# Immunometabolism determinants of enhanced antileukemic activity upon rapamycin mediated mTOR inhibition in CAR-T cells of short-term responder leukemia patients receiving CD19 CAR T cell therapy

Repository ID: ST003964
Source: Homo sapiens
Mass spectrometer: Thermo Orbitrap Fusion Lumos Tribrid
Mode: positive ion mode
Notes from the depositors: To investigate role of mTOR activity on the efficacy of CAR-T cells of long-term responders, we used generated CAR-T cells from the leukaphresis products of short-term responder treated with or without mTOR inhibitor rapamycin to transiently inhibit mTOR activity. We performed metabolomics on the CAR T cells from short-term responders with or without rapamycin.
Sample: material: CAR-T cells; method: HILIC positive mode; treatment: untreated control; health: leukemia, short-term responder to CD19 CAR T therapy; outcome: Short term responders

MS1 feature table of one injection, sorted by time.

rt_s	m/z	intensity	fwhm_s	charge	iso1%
476	841.7143	1.3e5	7	1	78
477	530.2877	3.6e5	5	1	31
477	733.6212	3.0e5	6	1	49
477	556.3029	1.2e5	5	-	-
477	125.1073	8.2e5	22	-	-
477	871.7362	1.7e5	5	1	54
477	719.6053	1.7e5	4	1	53
477	835.6655	1.2e5	7	1	67
478	801.6825	2.6e5	6	1	53
478	90.4091	1.2e5	5	-	-
479	811.6680	7.0e5	6	1	55
479	94.1356	4.4e5	14	-	-
479	799.6682	3.1e5	5	1	68
479	426.3196	1.3e5	5	2	60
479	727.5716	1.3e5	5	1	42
479	787.6680	1.4e6	5	1	48
479	785.6523	5.0e5	5	1	54
479	763.6429	1.7e5	4	1	41
479	196.1808	1.3e5	37	-	-
479	78.3984	1.3e5	8	-	-
480	264.1014	1.7e5	22	-	-
480	862.6241	1.5e5	5	1	53
480	721.5063	6.2e5	87	-	-
480	759.6368	4.7e5	4	1	41
480	520.5087	1.5e5	4	-	-
481	677.5589	6.7e5	3	1	40
481	124.0869	5.7e5	11	-	-
481	119.1259	4.5e5	5	-	-
481	464.3498	1.5e5	2	-	-
482	731.6057	1.4e6	4	1	46
482	81.0447	8.1e5	21	1	6
482	729.5901	2.9e5	4	1	58
483	717.5900	9.1e5	3	1	47
483	371.2644	3.8e5	5	2	36
483	78.1747	1.1e6	4	-	-
483	94.1356	8.4e5	5	1	6
483	725.5563	6.5e5	5	1	50
483	78.1762	5.0e5	4	-	-
483	78.2862	4.5e5	3	-	-
483	95.0604	3.9e5	31	-	-
483	97.0760	3.1e5	44	-	-
483	98.9842	2.5e5	5	-	-
483	124.9998	2.1e5	4	-	-
483	436.3549	1.7e5	3	-	-
483	178.1227	1.7e5	31	-	-
484	761.6274	8.4e5	4	1	54
484	75.0997	3.2e5	6	-	-
484	78.2877	1.9e5	5	-	-
484	343.2955	1.6e5	19	-	-
484	240.2323	1.3e5	14	-	-
484	689.5591	1.3e6	3	1	39
484	508.3760	2.3e5	4	-	-
484	434.3392	1.5e5	4	-	-
484	123.0804	1.3e5	3	-	-
485	301.0086	3.2e5	44	-	-
486	81.0447	7.3e5	14	-	-
486	115.1230	3.2e5	30	-	-
487	119.1259	5.3e5	6	-	-
487	480.3446	1.6e5	7	-	-
487	123.0803	1.3e5	4	-	-
488	92.0369	2.9e5	4	-	-
490	100.1121	3.0e5	17	-	-
490	494.3601	2.3e5	4	1	31
490	235.2382	1.8e5	12	-	-
491	522.3550	2.6e5	4	-	-
491	238.0977	1.4e5	20	-	-
492	86.0964	1.3e6	19	-	-
492	101.1073	4.0e5	6	-	-
492	112.0505	1.6e5	6	-	-
493	124.0869	5.0e5	7	-	-
495	139.1230	3.1e5	24	-	-
495	243.1123	3.0e5	9	-	-
496	546.3535	1.5e5	4	-	-
497	234.1966	1.5e5	36	-	-
497	522.3552	8.2e5	4	1	26
498	510.3552	1.4e5	4	-	-
499	182.1652	3.7e5	10	1	13
499	299.0104	3.6e5	52	-	-
499	269.9662	2.3e5	24	-	-
499	510.3915	2.0e5	4	1	30
499	152.0473	1.7e5	35	-	-
499	466.3291	1.7e5	5	1	22
500	101.1073	4.0e5	8	-	-
501	241.2038	5.7e5	14	2	27
501	481.3998	3.9e5	10	1	49
501	300.2782	1.6e5	3	2	30
502	124.0869	4.4e5	4	-	-
502	81.0447	7.2e5	11	-	-
502	247.1667	3.8e5	36	-	-
502	502.2926	2.0e5	5	1	27
503	130.1590	5.1e5	4	-	-
503	482.3603	2.6e5	4	1	29
503	438.2979	1.3e5	5	-	-
503	86.0964	6.1e5	6	-	-
503	322.1544	1.2e5	8	-	-
504	236.1759	1.3e5	13	-	-
505	117.1135	2.6e5	18	-	-
505	267.9680	2.6e5	24	-	-
506	125.1073	6.1e5	10	-	-
506	105.1100	4.2e5	4	-	-
507	124.0869	4.5e5	4	-	-
507	95.0603	3.2e5	7	-	-
507	122.0964	3.0e5	6	-	-
508	104.1035	5.6e5	2	-	-
508	101.1073	3.4e5	9	-	-
508	74.0982	2.3e5	3	-	-
508	836.5425	3.2e5	5	1	47
508	482.3240	3.2e5	5	1	25
508	651.5346	2.1e5	5	1	47
508	104.0989	1.7e5	5	-	-
509	625.5193	8.4e5	5	1	39
509	887.5636	5.8e5	5	1	53
509	655.5656	4.3e5	5	1	43
509	653.5500	3.7e5	5	1	53
509	341.3049	2.1e5	6	-	-
510	838.5571	2.7e5	6	1	50
510	840.5729	2.1e5	5	1	47
510	812.5423	2.1e5	8	-	-
511	170.1288	4.0e5	39	-	-
511	74.0978	3.3e5	5	-	-
511	162.0087	4.5e5	4	-	-
511	814.5585	3.5e5	5	1	55
511	73.0760	3.4e5	4	-	-
511	101.0709	2.1e5	14	-	-
511	816.5729	1.9e5	5	1	44
512	124.0869	5.1e5	4	-	-
512	599.5037	2.7e5	5	1	47
512	267.2068	2.6e5	9	1	26
512	778.5587	2.3e5	5	1	63
512	137.0458	1.2e6	5	1	6
512	818.5886	1.4e5	5	1	51
513	605.5503	1.3e6	5	1	38
513	603.5349	1.0e6	5	1	45
513	122.0964	3.2e5	11	-	-
513	265.1773	3.1e5	11	1	14
513	269.0882	2.9e5	5	-	-
513	788.5432	2.9e5	5	1	53
513	327.1414	2.3e5	4	-	-
513	601.5191	2.2e5	4	1	50
513	392.2464	2.0e5	20	-	-
513	134.1175	1.8e5	4	-	-
513	125.1073	8.4e5	7	-	-
513	129.1022	7.3e5	4	1	7
513	130.1590	5.4e5	8	-	-
513	117.1135	3.1e5	3	-	-
513	106.0862	2.7e5	12	-	-
513	92.0368	2.7e5	9	-	-
513	762.5275	2.3e5	4	1	44
513	880.5901	1.9e5	4	1	52
513	251.0697	1.8e5	9	-	-
513	377.1455	1.8e5	4	-	-
513	118.0862	1.7e5	28	-	-
513	87.0917	1.7e5	44	-	-
513	153.0904	1.6e5	3	-	-
513	225.1599	1.3e5	6	-	-
514	124.0869	7.4e5	7	-	-
514	81.0447	6.5e5	25	-	-
514	85.0759	4.0e5	2	1	8
514	577.5188	3.8e5	4	1	51
514	156.9840	3.4e5	4	-	-
514	86.0964	3.1e5	4	-	-
514	575.5033	1.7e5	4	1	38
515	102.0550	1.5e5	82	-	-
515	85.0760	6.4e5	3	1	5
516	105.1103	2.9e5	9	-	-
516	95.0603	2.8e5	2	-	-
516	115.0866	1.3e5	5	-	-
518	103.1310	1.5e5	4	-	-
519	86.0964	3.7e5	5	-	-
521	121.9661	3.8e5	4	-	-
521	120.9821	2.0e5	4	-	-
521	130.1590	2.0e5	3	-	-
521	86.0964	3.7e5	5	1	8
521	95.0603	2.7e5	6	-	-
522	123.9643	2.4e5	5	-	-
522	391.0536	1.6e5	10	-	-
523	285.0472	6.5e5	9	-	-
524	709.0725	9.8e5	9	1	9
524	283.0501	4.1e5	10	-	-
524	446.0537	2.3e5	13	1	42
524	707.0756	2.2e5	9	-	-
524	342.0443	2.0e5	10	-	-
524	122.9803	1.7e5	5	-	-
524	550.0629	1.4e5	12	-	-
524	721.0546	1.4e5	8	-	-
524	501.0538	1.3e5	8	-	-
524	419.5522	1.2e5	8	-	-
524	177.0436	1.0e6	10	-	-
524	179.0406	9.9e5	10	-	-
524	717.0606	9.8e5	9	1	7
524	338.0504	6.9e5	10	-	-
524	340.0473	5.8e5	10	-	-
524	287.0443	4.7e5	9	-	-
524	181.0376	3.1e5	10	-	-
524	336.0533	2.8e5	10	-	-
524	122.0964	2.4e5	3	-	-
524	339.0487	2.2e5	11	-	-
524	393.0506	1.9e5	10	-	-
524	444.0567	1.8e5	10	-	-
524	103.1310	1.6e5	6	-	-
524	144.9750	1.4e5	6	-	-
524	364.5517	1.2e5	11	-	-
524	497.0597	1.2e5	9	1	19
525	553.0587	3.2e5	10	-	-
525	552.0603	3.0e5	13	-	-
525	554.0569	2.4e5	13	-	-
525	551.0616	2.2e5	13	-	-
525	555.0555	1.6e5	11	-	-
525	289.0413	1.3e5	10	-	-
525	366.5488	1.2e5	12	-	-
525	365.5503	1.7e5	12	-	-
525	499.0569	1.5e5	11	1	24
526	121.9661	7.8e5	5	-	-
526	120.9821	5.3e5	5	-	-
526	130.1590	2.5e5	5	-	-
526	122.9803	2.4e5	14	-	-
526	145.9792	2.0e5	13	-	-
527	145.9854	1.2e6	16	1	9
527	103.9553	7.5e5	20	-	-
528	105.9535	3.4e5	18	-	-
528	86.0964	2.1e5	9	-	-
528	123.9643	3.6e5	16	-	-
528	120.1019	1.2e5	7	-	-
529	182.0482	2.4e5	4	-	-
529	111.0917	1.8e5	26	-	-
529	166.0975	1.5e5	7	-	-
529	166.0862	1.5e5	6	-	-
529	106.0862	1.0e6	5	-	-
529	124.0869	8.5e5	5	-	-
529	122.0964	2.9e5	76	-	-
529	97.0760	2.6e5	9	-	-
529	101.0709	2.3e5	5	-	-
529	149.1073	2.2e5	4	-	-
529	392.2462	1.9e5	52	-	-
529	196.1444	1.6e5	6	-	-
530	158.1539	1.2e6	7	1	10
530	129.1022	4.9e5	8	1	8
530	111.0553	3.6e5	5	-	-
530	247.1667	3.3e5	11	-	-
530	105.0659	2.1e5	4	-	-
530	73.0760	2.1e5	8	-	-
530	288.2535	2.0e5	8	1	19
530	87.0553	1.8e5	6	-	-
530	136.0618	1.7e5	6	-	-
530	154.0863	1.7e5	5	-	-
531	125.1073	8.6e5	8	1	8
531	152.0706	7.1e5	5	1	10
531	170.1288	6.1e5	5	1	9
531	130.1590	4.0e5	5	1	12
531	144.9780	3.5e5	2	-	-
531	156.1131	3.0e5	6	-	-
531	118.0862	2.7e5	4	-	-
531	663.4534	2.2e5	18	1	46
531	239.1490	1.8e5	64	-	-
531	138.0914	1.7e5	21	-	-
531	146.9761	1.4e5	2	-	-
531	123.0804	1.3e5	6	-	-
531	168.1131	1.0e6	10	1	8
531	95.0604	3.3e5	9	-	-
531	139.1230	2.9e5	49	-	-
531	251.0697	2.3e5	8	-	-
531	180.1019	1.2e5	12	-	-
532	89.0345	2.6e5	4	-	-
532	120.0807	1.9e5	18	-	-
532	168.9607	1.3e5	14	-	-
532	83.0604	1.5e6	48	-	-
532	156.9840	5.0e5	15	1	6
533	117.1134	5.0e5	2	-	-
533	92.0369	2.3e5	9	-	-
533	261.0779	1.8e5	31	-	-
533	144.9895	1.3e5	21	-	-
533	118.0862	3.3e5	3	-	-
535	117.1135	9.6e5	6	-	-
535	92.0369	2.3e5	4	-	-
535	155.0872	1.8e5	32	-	-
537	100.1120	3.2e5	3	-	-
537	102.0550	1.8e5	31	-	-
538	81.0447	6.3e5	8	-	-
538	125.1073	4.6e5	6	-	-
538	106.0862	4.0e5	5	-	-
538	95.0604	3.1e5	13	-	-
538	120.9821	3.0e5	38	-	-
539	153.0902	5.0e5	34	-	-
539	130.1590	3.4e5	5	-	-
539	134.1175	1.3e5	5	-	-
539	89.0345	4.1e5	5	-	-
540	235.2382	8.1e5	6	1	13
540	100.1120	4.2e5	3	1	7
541	152.0473	1.8e5	62	-	-
541	81.0447	6.3e5	7	1	6
541	97.0760	1.8e5	2	-	-
542	266.1807	1.6e5	10	-	-
542	106.0862	4.2e5	4	-	-
542	92.0369	2.3e5	5	-	-
543	125.1073	4.9e5	4	-	-
543	101.0709	2.0e5	13	-	-
544	119.1259	7.7e5	15	-	-
544	118.0863	7.4e5	10	-	-
544	246.1701	4.2e5	6	1	13
548	95.0604	3.0e5	7	-	-
549	81.0447	6.0e5	6	-	-
549	124.0869	4.9e5	2	-	-
549	234.1966	2.1e5	33	1	18
550	118.0863	1.1e6	6	-	-
550	89.0345	5.3e5	11	-	-
550	106.0862	5.2e5	7	1	6
550	125.0709	2.8e5	13	1	9
552	279.0388	1.8e5	8	-	-
552	118.1263	1.2e5	23	-	-
553	106.0863	5.4e5	6	-	-
553	124.0869	4.9e5	4	-	-
553	125.1073	4.4e5	9	-	-
553	130.1590	3.2e5	7	-	-
553	121.9661	3.0e5	9	-	-
554	81.0447	6.2e5	8	-	-
554	115.0866	2.4e5	4	-	-
555	117.1135	6.7e5	5	-	-
555	197.1284	2.2e5	49	-	-
555	95.0604	3.0e5	2	-	-
558	92.0369	2.4e5	17	-	-
558	182.1087	1.5e5	7	-	-
558	117.1135	6.6e5	11	-	-
559	115.0866	5.2e5	5	-	-
560	106.0863	5.9e5	5	-	-
561	125.1073	3.6e5	4	-	-
561	104.1070	1.7e5	19	-	-
562	119.1260	7.4e5	19	1	3
562	220.1810	2.6e5	38	-	-
562	232.1545	2.1e5	5	1	15
562	100.0869	2.0e5	4	-	-
562	223.0749	1.4e5	9	-	-
562	187.1442	1.2e5	18	-	-
563	106.0863	9.0e5	4	-	-
563	130.1590	3.3e5	10	-	-
563	164.0069	1.9e5	20	-	-
563	299.0102	1.3e5	19	-	-
563	81.0447	5.6e5	8	-	-
563	162.0087	3.9e5	20	-	-
563	262.0857	2.0e5	53	-	-
564	276.1013	4.7e5	7	1	13
564	266.1807	1.9e5	19	-	-
565	251.0697	4.7e5	16	1	10
565	100.1121	3.2e5	33	-	-
566	334.1544	2.3e5	5	1	9
566	206.1400	2.2e5	21	1	14
566	265.1772	1.5e6	19	-	-
566	207.1240	2.2e5	20	-	-
567	125.1073	3.9e5	5	-	-
567	92.0369	2.2e5	38	-	-
568	158.1176	1.2e6	5	1	10
569	216.0278	2.7e5	12	-	-
570	86.0964	1.4e6	8	-	-
570	81.0447	5.8e5	4	-	-
571	124.0869	3.7e5	10	-	-
571	157.9746	2.8e5	27	-	-
572	106.0863	8.1e5	4	-	-
572	175.0013	1.7e5	13	-	-
572	139.9879	3.0e5	27	-	-
572	162.9070	1.3e5	11	-	-
572	80.9479	1.3e5	14	-	-
573	165.0510	4.2e5	30	1	13
575	81.0447	5.5e5	10	-	-
575	103.9554	2.4e5	13	-	-
575	258.9859	1.7e5	2	-	-
575	287.0399	1.4e5	2	-	-
576	121.9661	2.7e5	31	-	-
576	265.0578	7.4e5	13	-	-
576	121.0788	4.8e5	4	-	-
576	358.0308	1.2e5	8	-	-
577	106.0863	1.3e6	6	-	-
577	108.0525	1.3e6	7	-	-
577	121.0790	4.9e5	8	-	-
577	559.1825	2.6e5	7	-	-
577	121.0905	2.6e5	9	-	-
577	721.5057	2.5e5	58	-	-
577	151.0664	1.4e5	7	-	-
578	389.0915	7.7e5	8	1	21
578	372.1220	3.1e5	9	-	-
578	333.1720	3.0e5	5	-	-
578	637.1258	1.6e5	9	-	-
578	471.0435	1.5e5	9	-	-
578	211.0535	8.9e5	9	1	12
578	92.0576	8.2e5	8	-	-
578	336.0489	5.2e5	8	1	18
578	283.0306	4.3e5	9	-	-
578	103.0498	3.6e5	7	-	-
578	205.0455	3.5e5	5	-	-
578	521.2232	3.4e5	8	1	49
578	310.9789	1.8e5	9	-	-
578	454.1601	1.8e5	8	-	-
578	353.0861	1.7e5	6	-	-
578	245.0669	1.4e5	8	-	-
578	126.1365	1.4e5	85	-	-
578	226.9967	1.2e5	4	-	-
579	150.0631	1.5e6	8	-	-
579	122.0811	7.5e5	6	-	-
579	168.0863	6.9e5	7	-	-
579	120.0764	3.2e5	7	-	-
579	555.1736	2.1e5	8	1	45
579	211.1441	2.0e5	38	-	-
